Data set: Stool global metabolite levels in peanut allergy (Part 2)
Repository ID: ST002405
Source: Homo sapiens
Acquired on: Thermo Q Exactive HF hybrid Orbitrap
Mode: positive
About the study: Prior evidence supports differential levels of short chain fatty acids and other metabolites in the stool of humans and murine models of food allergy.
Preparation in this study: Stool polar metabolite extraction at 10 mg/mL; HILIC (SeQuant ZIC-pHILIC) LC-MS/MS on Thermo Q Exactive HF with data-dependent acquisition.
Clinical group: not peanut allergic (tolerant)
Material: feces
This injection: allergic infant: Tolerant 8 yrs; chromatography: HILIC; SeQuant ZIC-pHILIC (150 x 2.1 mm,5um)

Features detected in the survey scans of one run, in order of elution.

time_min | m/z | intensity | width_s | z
19.67 | 147.1208 | 1.5e5 | 15 | -
19.67 | 192.1220 | 1.0e5 | 23 | -
19.71 | 246.1280 | 1.4e5 | 80 | 2
19.88 | 120.9727 | 2.2e5 | 62 | -
19.88 | 137.9842 | 2.0e5 | 32 | -
19.90 | 104.1268 | 5.0e5 | 50 | -
19.90 | 122.0068 | 2.4e5 | 32 | -
19.95 | 146.9807 | 2.6e5 | 121 | -
19.95 | 236.1839 | 1.8e5 | 167 | -
19.99 | 169.0975 | 1.5e5 | 33 | 1
20.05 | 137.9842 | 1.7e5 | 5 | -
20.05 | 202.9215 | 1.2e5 | 26 | -
20.07 | 255.0984 | 1.5e5 | 17 | -
20.07 | 123.0556 | 1.1e5 | 15 | -
20.07 | 221.1503 | 1.0e5 | 45 | -
20.10 | 176.1392 | 2.2e5 | 27 | 1
20.10 | 74.0972 | 1.8e5 | 46 | -
20.18 | 171.1495 | 2.3e5 | 79 | -
20.18 | 175.0768 | 1.5e5 | 13 | -
20.18 | 130.0867 | 1.4e5 | 16 | -
20.20 | 180.0446 | 2.7e5 | 44 | 1
20.25 | 125.0384 | 1.1e5 | 35 | -
20.27 | 246.1259 | 1.4e5 | 84 | 2
20.29 | 213.0986 | 2.3e5 | 74 | -
20.29 | 169.0976 | 1.8e5 | 51 | 1
20.29 | 214.0908 | 1.2e5 | 52 | -
20.31 | 171.1132 | 2.7e5 | 134 | 1
20.31 | 184.1242 | 1.7e5 | 23 | -
20.31 | 234.0775 | 1.4e5 | 55 | -
20.31 | 180.1596 | 1.2e5 | 35 | -
20.33 | 188.1760 | 6.4e5 | 78 | -
20.33 | 176.1164 | 5.5e5 | 25 | 1
20.33 | 197.1012 | 2.6e5 | 23 | 1
20.33 | 219.1088 | 1.4e5 | 24 | -
20.35 | 175.1615 | 2.5e5 | 17 | 1
20.37 | 175.0781 | 2.2e5 | 11 | 1
20.43 | 116.0711 | 1.4e5 | 44 | -
20.45 | 175.0769 | 2.4e5 | 14 | 1
20.45 | 219.1094 | 1.3e5 | 14 | 1
20.45 | 101.1160 | 1.2e5 | 55 | -
